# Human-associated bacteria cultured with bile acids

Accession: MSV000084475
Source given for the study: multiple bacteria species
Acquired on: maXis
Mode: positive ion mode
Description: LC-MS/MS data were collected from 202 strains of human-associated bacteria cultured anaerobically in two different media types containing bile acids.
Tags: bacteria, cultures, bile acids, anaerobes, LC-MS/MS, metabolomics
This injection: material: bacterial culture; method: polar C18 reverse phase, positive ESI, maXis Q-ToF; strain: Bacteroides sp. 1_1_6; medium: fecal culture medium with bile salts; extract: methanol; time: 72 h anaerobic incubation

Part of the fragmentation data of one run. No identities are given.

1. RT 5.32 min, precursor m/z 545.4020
top [above 50% of base peak]	545.4022
mid [5-20%]	511.9637 479.2130 470.8902 468.7919 464.9388 461.1903 447.2604 438.8964 413.7363 392.7545 377.2808 367.2496 363.1438 352.7675 343.7799 338.8048 336.9864 332.8925 320.9375 314.0175 288.9048 251.1339 246.0818 203.9813 133.9720 84.9595
low [below 5%]	494.0103 446.8321 420.2641 374.7808 371.1180 301.0129 290.9461 250.8983 162.9204

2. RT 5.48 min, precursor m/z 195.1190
top [above 50% of base peak]	135.0437
high [20-50%]	107.0492
mid [5-20%]	190.9597 171.0323 157.9698 154.9361 143.0600 139.9701 136.0482 134.9246 131.0627 124.0875 117.9952 108.0520 91.0528 84.9605
low [below 5%]	189.0211 162.9008 156.8937 134.0619

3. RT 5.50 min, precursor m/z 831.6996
top [above 50% of base peak]	184.0737
mid [5-20%]	829.9722 829.0355 734.0079 729.9138 729.2859 724.8081 699.8788 663.2545 662.3113 661.0063 642.5486 618.2353 617.0409 612.9873 588.0140 560.9263 556.4077 542.9460 513.7303 513.2045 496.7199 466.7479 456.0717 438.1316 368.8152 300.9662 297.0086 283.9595 227.1048 225.0184 185.0730 158.0245 124.9992 95.0087 86.0982

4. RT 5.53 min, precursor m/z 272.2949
top [above 50% of base peak]	270.3162
high [20-50%]	186.2205
mid [5-20%]	254.2870 187.2227 102.1270
low [below 5%]	263.9117 256.8549 256.2060 255.2885 254.1526 245.0298 231.2153 222.0016 211.9418 202.9512 201.0045 195.8618 193.9295 189.8604 188.9649 186.1788 184.2070 180.9323 172.9511 172.9181 170.9137 157.8938 149.0702 148.9557 139.0096 126.0628 114.1264 97.1016 95.0848 89.0795 85.0991

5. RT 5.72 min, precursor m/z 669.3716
top [above 50% of base peak]	669.3694
mid [5-20%]	633.1395 632.8077 627.8950 609.5034 606.0842 598.3483 575.1911 574.2781 563.0790 550.1442 521.9413 517.9822 515.1499 502.8177 500.0016 494.1668 491.8154 485.2991 470.2276 443.0723 436.9677 431.0126 421.0340 399.8701 364.0464 363.1368 359.9614 356.8807 319.1194 313.8923 264.9250 198.1306 177.9832 164.9221 142.9459

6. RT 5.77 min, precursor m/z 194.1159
top [above 50% of base peak]	135.0446 107.0483
high [20-50%]	136.0477
mid [5-20%]	194.1184 186.9373 170.9687 170.9175 152.1084 141.9751 137.8961 137.0468 136.9313 134.8834 132.9298 130.9337 122.0837 116.9725 113.9356 109.9143 108.0732 107.9585 100.9903 98.9752 86.9743 84.9604 84.9377 82.9333 80.9950

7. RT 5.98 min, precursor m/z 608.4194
top [above 50% of base peak]	357.2791
high [20-50%]	449.2580 358.2814
mid [5-20%]	467.2684 450.2584 432.2531 431.2459 359.2839 339.2670
low [below 5%]	608.4150 599.9080 468.2712 451.2695 422.2809 421.7774 421.2755 412.7719 412.2718 405.2554 403.7736 403.2656 394.7722 375.2870 340.2680 275.1990 261.1891 247.1674 243.2093 235.1751 229.1991 221.1532 215.1764 189.1658 161.1332 149.1321 135.1139

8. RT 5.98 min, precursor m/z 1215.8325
top [above 50% of base peak]	823.5400
high [20-50%]	824.5422
mid [5-20%]	825.5451 431.2559
low [below 5%]	829.5555 827.5357 826.5493 824.0442 467.2678 449.2605 437.2623 432.2625

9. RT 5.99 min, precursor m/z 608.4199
top [above 50% of base peak]	357.2783
high [20-50%]	467.2676 449.2578 358.2813
mid [5-20%]	468.2645 450.2640 431.2475 412.2727 339.2708 321.2586 243.2093
low [below 5%]	608.4174 451.2570 432.2492 422.2868 421.7754 421.2752 412.7726 403.7681 403.2600 359.2881 287.2055 275.2023 263.1976 261.1838 247.1695 230.2054 207.1363 201.1650 196.1454 189.1633 181.1244 175.1460 163.1482 161.1304 149.1314

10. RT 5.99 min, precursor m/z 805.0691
top [above 50% of base peak]	415.2818
high [20-50%]	416.2847
mid [5-20%]	433.2919 357.2784
low [below 5%]	609.4223 608.9232 608.4194 434.2953 417.2875 413.2666 358.2811

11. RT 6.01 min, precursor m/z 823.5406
top [above 50% of base peak]	823.5433
high [20-50%]	467.2742 449.2557 431.2520
mid [5-20%]	805.5242 689.3855 633.3104 627.8870 627.4005 609.2258 575.2508 468.2766 451.2452 450.2671 448.2484 447.2365 437.2701 437.1938 433.2856 433.2497 432.2527 430.9798 429.2647 427.1902 426.3329 415.2799 358.2855 357.2759 340.3208 155.0045
low [below 5%]	756.2199 462.1108 442.1909 391.3322 359.2934 270.0722

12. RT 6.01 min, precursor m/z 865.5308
top [above 50% of base peak]	473.2386
high [20-50%]	475.2333 474.2446 437.2680
mid [5-20%]	845.4935 843.5113 828.5348 826.6428 825.5553 824.5766 786.2130 739.1111 654.1730 644.0057 618.9086 599.3521 513.7702 506.2748 478.2864 476.2847 476.2357 450.2713 449.2712 438.2739 435.3110 417.2893 417.0093 400.1757 397.2040 386.7082 357.2797 337.2727 263.2473 147.1158 129.0997 80.9489

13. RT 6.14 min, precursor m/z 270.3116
top [above 50% of base peak]	270.3148
high [20-50%]	186.2197
mid [5-20%]	254.2508 230.9039 221.0848 220.9116 206.8724 205.9263 193.9311 192.9117 181.0434 172.0059 148.9819 140.0012 124.9980 110.0670 102.1285
low [below 5%]	245.1413 204.1329 138.9686

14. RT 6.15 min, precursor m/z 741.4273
top [above 50% of base peak]	741.4264
mid [5-20%]	738.5150 717.2569 681.0236 658.9395 633.1824 633.1266 589.0461 560.6965 546.9970 521.9109 516.3655 508.0660 507.2142 506.4079 476.8565 473.2010 443.7444 435.8122 418.4844 413.2170 410.9735 386.1924 383.1872 337.1565 311.9243 285.0743 271.9832 264.2686 164.9195 151.9818 150.1016 127.0865 125.0015 120.0820 85.0488

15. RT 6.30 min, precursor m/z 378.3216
top [above 50% of base peak]	363.1789 338.0762 305.8156 247.1685 230.8732 207.0214 188.1535 184.0696 171.0384 150.1341 146.1240 145.1255 137.1316 134.0913
high [20-50%]	335.1989 317.1819 75.0702

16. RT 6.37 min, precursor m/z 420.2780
top [above 50% of base peak]	179.0372
high [20-50%]	312.2552 160.0425
mid [5-20%]	417.3394 389.8316 340.7814 325.1278 320.9597 315.2115 314.2606 283.1553 271.1005 267.2539 226.0119 216.9546 205.0357 196.0589 195.1239 192.9620 184.8902 181.0332 180.0383 179.1066 177.0577 174.1837 167.1484 151.0898 133.0348 132.0496 130.1612 122.0080 120.0104 89.0057 83.0860 81.0718 80.9495

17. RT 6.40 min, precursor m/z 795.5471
top [above 50% of base peak]	795.5457
high [20-50%]	184.0728
mid [5-20%]	767.9684 719.8461 715.6996 715.0881 712.9421 705.9947 621.3915 614.4802 575.5579 542.9061 538.5096 528.2124 453.1793 436.4133 432.1496 398.2473 381.0313 374.8049 345.9273 330.8744 320.8731 269.0926 247.1787 223.1002 185.0799 143.9257 141.9646 128.9531 126.0537 121.0238
low [below 5%]	685.5854 624.0729 552.5154 124.9990

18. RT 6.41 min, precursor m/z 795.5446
top [above 50% of base peak]	795.5486
high [20-50%]	184.0727
mid [5-20%]	794.0253 757.0264 714.9991 706.4675 706.2148 703.4067 696.2402 668.1561 664.9722 662.9561 605.5305 572.3314 524.8721 512.2026 507.1465 435.7526 431.2861 428.3189 394.1555 336.0351 333.8585 294.9767 274.9919 256.9502 230.9757 186.1093 186.0710 174.9967 172.8587 156.9465 126.0242 119.9550 115.9624 86.0964

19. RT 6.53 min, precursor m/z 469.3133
top [above 50% of base peak]	469.3093
mid [5-20%]	466.2678 451.3277 429.2644 429.1547 416.2894 397.2511 360.1354 325.1940 322.0849 311.2859 275.9814 268.9134 263.8690 258.9893 241.0546 240.2291 233.1880 215.0566 213.0316 210.8849 207.0475 206.9196 205.0777 198.0432 189.1255 184.1702 184.0713 181.9311 178.9110 162.0621 121.1025 107.0503
low [below 5%]	190.1660

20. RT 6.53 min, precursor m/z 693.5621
top [above 50% of base peak]	552.5398
high [20-50%]	553.5430
mid [5-20%]	667.2443 613.9171 604.9788 594.5367 576.3747 563.9907 555.5317 537.3020 522.2741 451.3365 429.1589 415.2915 410.9413 406.7164 369.0575 360.3319 357.1350 343.1306 326.3138 295.0965 284.2369 259.0757 247.0117 245.1338 232.0172 230.8924 228.1070 217.0135 214.0882 207.9308 201.0222 177.1669 165.0129 132.9895

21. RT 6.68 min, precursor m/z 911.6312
top [above 50% of base peak]	911.6295
high [20-50%]	853.6956
mid [5-20%]	909.5728 880.5652 872.9517 854.6922 839.3869 794.6062 711.5140 672.3630 670.6075 658.3585 657.3701 655.5572 634.5963 600.3137 598.2820 547.4958 512.1454 403.9221 376.8850 310.0355 305.9775 267.9933 228.0386 184.0768 117.9647 104.1065
low [below 5%]	877.5909 855.6477 810.6563 749.0161 620.3320 311.0043 204.0318 185.0746

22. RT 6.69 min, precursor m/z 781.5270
top [above 50% of base peak]	781.5310
high [20-50%]	184.0714
mid [5-20%]	725.5255 722.5574 706.3654 695.4343 689.5235 637.3875 598.5546 564.1255 561.2123 549.2839 528.1670 396.3067 370.8501 351.0514 284.8196 271.2111 221.1402 215.0144 195.0029 184.8576 181.1369 158.9646
low [below 5%]	635.3791 632.5101 596.9794 584.1189 525.5090 470.2603 431.2994 430.2051 383.3290 355.6555 287.1398 86.0968

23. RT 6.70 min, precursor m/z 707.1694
top [above 50% of base peak]	707.1656 184.0747
mid [5-20%]	705.4374 703.2208 689.2502 672.4214 648.4566 589.2309 577.3039 567.5643 530.9020 488.1194 483.2452 447.9175 378.8201 374.0919 352.2839 333.1713 311.2833 301.0959 300.0603 287.9836 282.0507 226.0447 225.0573 224.0612 223.0650 186.0803 185.0808 184.8983 179.9845 125.0000 123.0423 121.1035 119.0820 115.9637

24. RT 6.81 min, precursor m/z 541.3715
top [above 50% of base peak]	541.3697
mid [5-20%]	539.5424 539.2770 538.2959 525.3686 521.4383 497.2812 496.1557 483.2721 466.2629 408.2473 385.1770 357.0732 331.2174 307.1715 289.0861 282.2801 265.2711 259.9204 237.9764 232.0829 215.9539 207.0976 198.1297 184.8886 178.9310 178.0155 171.0061 149.0216 147.1205 131.0504 123.0346 109.0225 102.0918 95.0846
low [below 5%]	135.0075

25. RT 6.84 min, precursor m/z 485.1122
top [above 50% of base peak]	485.1136
mid [5-20%]	483.3565 483.2395 425.2259 332.2195 312.2948 283.0605 281.0452 253.1382 242.9728 235.1316 231.9055 217.1069 217.0290 210.0412 206.0499 184.0738 180.0856 158.9692 150.0361 120.0805 86.0946
low [below 5%]	483.4021 445.2432 421.3450 409.3925 366.9498 310.1563 305.1725 301.1301 299.0820 245.0325 225.0445 189.0046 172.0256 152.9865

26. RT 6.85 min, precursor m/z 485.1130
top [above 50% of base peak]	485.1176
high [20-50%]	321.1903 291.0564 261.1366 230.9527 184.0929 137.0973 113.0996 95.0873 90.9807
mid [5-20%]	483.4705 483.0904 442.3190 441.2001 437.2503 402.3247 353.1476 345.0506 293.9670 284.8177 283.2558 283.0461 271.9089 253.8860 250.0769 237.1092 229.0031 228.2315 215.1055 210.0130 180.1693 172.1197 169.0385 143.0150 107.0841 104.0048

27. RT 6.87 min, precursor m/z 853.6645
top [above 50% of base peak]	795.6111 794.6030 671.6144 670.6144
high [20-50%]	796.6110
mid [5-20%]	672.6269 305.9759 184.0737 86.0968
low [below 5%]	851.6602 798.6031 793.6208 709.1897 671.1744 668.5927 666.6065 527.3991 520.2029 508.9402 493.9949 493.2626 489.3992 435.2093 431.0945 427.1167 376.3203 368.7867 357.0683 339.0351 287.0983 285.0082 246.9714 225.1590 223.0789 147.9839 87.1013

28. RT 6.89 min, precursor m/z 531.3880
top [above 50% of base peak]	531.3851
high [20-50%]	283.2607
mid [5-20%]	529.5590 515.3489 501.1487 494.2924 471.3106 427.3651 361.2328 298.8161 285.9719 279.1368 243.8448 241.0308 223.0972 202.9541 192.9266 164.0125
low [below 5%]	529.4999 529.4358 489.3110 461.3558 405.1563 364.2811 298.9549 288.1540 284.2638 238.2501 221.9663 184.0219 173.0240

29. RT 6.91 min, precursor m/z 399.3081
top [above 50% of base peak]	399.3117
high [20-50%]	264.2666 184.0716
mid [5-20%]	397.2614 397.1922 360.2599 343.2275 340.1489 339.3139 307.1376 298.2993 298.2734 284.9923 284.2925 283.2601 272.0632 265.2701 252.2693 251.0560 246.1363 238.0916 231.1371 228.9968 217.0479 211.7504 208.0078 184.8887 182.8988 177.1646 169.0857 161.0162 149.0672 143.0065 136.0158 86.0962 79.0480

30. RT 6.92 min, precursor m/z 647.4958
top [above 50% of base peak]	647.4946 335.1924 311.2969
high [20-50%]	382.3331
mid [5-20%]	628.1848 607.3427 591.5786 580.3452 575.2810 510.4577 506.6807 469.3298 458.3471 427.2580 427.1657 404.0319 396.2801 392.2781 376.2855 374.3083 342.2636 341.2676 341.2421 337.2242 323.1582 312.2986 271.2137 266.1703 265.0742 244.0945 226.9568 226.2278 222.9755 196.1328 184.0817 83.0840

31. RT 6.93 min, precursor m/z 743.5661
top [above 50% of base peak]	743.5648
high [20-50%]	184.0755
mid [5-20%]	605.5507
low [below 5%]	739.5634 729.4084 723.4135 716.2303 699.3161 679.4511 607.0283 606.5812 606.5428 606.4735 517.4168 495.4509 491.1637 483.2468 481.1270 468.4088 467.4190 458.2143 442.7900 438.2849 332.8140 325.2316 278.0182 247.2401 234.0724 218.9294 182.8955 165.0333 140.0703 125.0009 123.1153 95.0835 82.9443

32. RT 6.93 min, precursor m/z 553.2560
top [above 50% of base peak]	553.2605
high [20-50%]	550.6277
mid [5-20%]	551.6289 419.1827
low [below 5%]	551.2415 550.3379 538.5088 527.2417 487.0918 465.1053 452.2403 441.2372 437.2550 409.1955 387.3170 367.2451 351.1790 344.9033 338.0593 327.3093 327.1824 296.2628 289.1408 283.2597 280.2579 270.2330 241.0802 235.1275 224.1539 184.8887 171.1194 171.0166 138.0906 119.0861 89.0613 80.9486

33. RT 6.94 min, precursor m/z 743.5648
top [above 50% of base peak]	743.5628
mid [5-20%]	184.0732
low [below 5%]	740.5416 698.6010 651.6785 608.9727 606.5803 606.5423 605.5515 603.5153 445.8391 443.2672 443.1741 421.2879 323.2920 305.2520 261.0220 251.1252 195.0054 185.0791 146.9837 140.0680

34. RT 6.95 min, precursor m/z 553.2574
top [above 50% of base peak]	553.2572 550.6256
high [20-50%]	551.6344 80.9509
mid [5-20%]	551.3582 550.4005 539.5222 507.3640 488.2007 481.3632 481.2736 476.2092 472.2212 453.2176 431.1675 386.1607 365.1904 326.2276 325.2017 323.0628 311.2961 281.1178 277.1397 270.1642 266.2860 258.2031 253.1021 231.0601 225.0470 199.0800 195.0609 172.9861 121.1088 114.1356 104.1118 83.0608

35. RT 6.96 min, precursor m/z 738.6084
top [above 50% of base peak]	184.0741
high [20-50%]	145.1211
mid [5-20%]	736.5308 735.4950 734.5714 377.2584 186.0809 124.9997
low [below 5%]	736.4848 736.3010 695.2617 686.1631 673.5045 651.1710 627.2459 543.4745 539.3044 531.1000 493.3469 465.1661 439.2261 433.2896 334.2577 265.9081 265.2547 263.1228 258.0019 221.1457 186.8842 185.9335 183.0606 163.1370 159.1154 140.0682 121.0614 104.1122
